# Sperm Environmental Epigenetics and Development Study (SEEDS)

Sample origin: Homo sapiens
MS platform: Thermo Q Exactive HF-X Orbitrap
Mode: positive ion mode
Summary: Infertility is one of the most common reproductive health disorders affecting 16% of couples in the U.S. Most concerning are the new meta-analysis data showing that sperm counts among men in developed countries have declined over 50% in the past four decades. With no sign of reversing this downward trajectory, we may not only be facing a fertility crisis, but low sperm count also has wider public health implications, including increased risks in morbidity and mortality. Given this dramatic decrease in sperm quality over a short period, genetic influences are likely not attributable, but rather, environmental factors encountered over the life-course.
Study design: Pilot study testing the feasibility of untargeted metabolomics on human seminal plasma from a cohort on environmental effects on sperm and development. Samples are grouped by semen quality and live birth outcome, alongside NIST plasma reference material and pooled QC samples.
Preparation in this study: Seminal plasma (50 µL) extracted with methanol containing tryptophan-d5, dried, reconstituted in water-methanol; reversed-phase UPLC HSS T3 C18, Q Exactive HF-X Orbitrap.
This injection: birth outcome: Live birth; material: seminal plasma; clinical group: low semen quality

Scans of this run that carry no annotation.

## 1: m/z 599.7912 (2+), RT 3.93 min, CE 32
817.3987   9%
599.7913   100%
591.2761   12%
590.7869   13%
526.2600   9%
478.2328   33%
477.7308   87%
387.1927   20%
319.1412   15%
235.1198   9%
195.0868   12%
129.1021   12%
120.0809   15%
110.0714   95%

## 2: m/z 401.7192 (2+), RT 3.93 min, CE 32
478.7324   15%
351.8460   14%
345.6816   21%
319.4927   16%
195.0857   16%
136.0760   30%
129.1019   19%
121.0844   29%
120.0808   100%
111.0753   15%
110.0714   85%
84.0808   18%
84.0444   17%
70.0653   40%

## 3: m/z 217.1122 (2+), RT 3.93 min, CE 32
203.0146   34%
202.9630   100%
189.0465   55%
188.9512   10%
186.9692   57%
185.0057   17%
174.9341   27%
171.0348   30%
170.9128   12%
160.9160   17%
144.9971   11%
116.0700   17%
115.0062   14%
99.0798   13%

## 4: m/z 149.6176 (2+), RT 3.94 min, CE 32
149.6170   15%
121.0274   37%
112.1118   55%
111.0244   23%
106.9915   17%
105.9347   51%
103.5896   10%
103.0886   100%
94.0653   79%
89.0730   97%
84.9597   39%
84.0811   23%
82.0652   48%
55.9346   14%

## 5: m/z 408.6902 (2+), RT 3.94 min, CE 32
408.6924   43%
328.1141   27%
271.0918   26%
243.0967   25%
240.1347   17%
201.1234   24%
183.1128   19%
129.1023   100%
110.0720   75%
101.0710   18%
88.0396   23%
86.0969   33%
84.0808   57%
84.0445   25%

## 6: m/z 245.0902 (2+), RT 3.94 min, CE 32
479.5970   6%
371.2301   16%
286.8607   8%
260.1982   11%
258.1471   10%
240.1344   39%
222.1232   9%
129.1025   100%
86.0962   17%
84.0809   32%
84.0447   50%
74.0601   56%
56.0498   26%
53.1567   5%

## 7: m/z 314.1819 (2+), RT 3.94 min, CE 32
322.1523   8%
314.1819   39%
305.6780   32%
305.1769   100%
300.0621   16%
257.6387   10%
249.1359   10%
248.6353   44%
166.0978   14%
116.0709   27%
110.0710   9%
86.0966   19%
84.0442   10%
70.0651   15%

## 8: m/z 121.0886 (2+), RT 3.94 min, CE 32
148.1124   13%
134.0968   9%
121.0885   100%
111.0235   12%
107.0731   22%
104.0578   3%
97.0076   6%
94.0652   23%
93.0701   5%
93.0573   11%
93.0131   4%
88.9527   5%
84.9598   23%
78.9974   4%

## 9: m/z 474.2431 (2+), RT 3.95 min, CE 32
618.3519   15%
561.8106   21%
527.2679   12%
468.9226   17%
468.5909   22%
186.0878   17%
158.0927   33%
156.0768   16%
141.0660   12%
129.1025   40%
110.0715   100%
88.0393   15%
86.0965   22%
84.0809   28%

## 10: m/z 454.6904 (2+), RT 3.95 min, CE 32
454.6972   10%
221.1006   10%
201.1241   41%
158.0923   13%
156.0769   15%
136.0763   24%
129.1023   38%
110.0716   100%
88.0392   16%
86.0966   52%
84.0808   30%
84.0443   30%
72.0806   15%
70.0653   22%

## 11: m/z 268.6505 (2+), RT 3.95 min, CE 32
406.2011   6%
405.2002   31%
268.6508   99%
240.1454   13%
203.1034   27%
189.6071   11%
189.1060   68%
156.0269   20%
132.1022   22%
112.0872   10%
110.0715   54%
86.0965   100%
84.0445   10%
70.0653   7%

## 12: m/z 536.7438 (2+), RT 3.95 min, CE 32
705.3676   12%
590.3413   10%
536.7443   100%
528.2358   9%
527.7390   13%
472.6957   9%
462.2453   9%
422.2186   10%
421.7171   24%
368.1210   7%
357.6694   7%
268.1393   12%
253.0930   11%
110.0714   85%
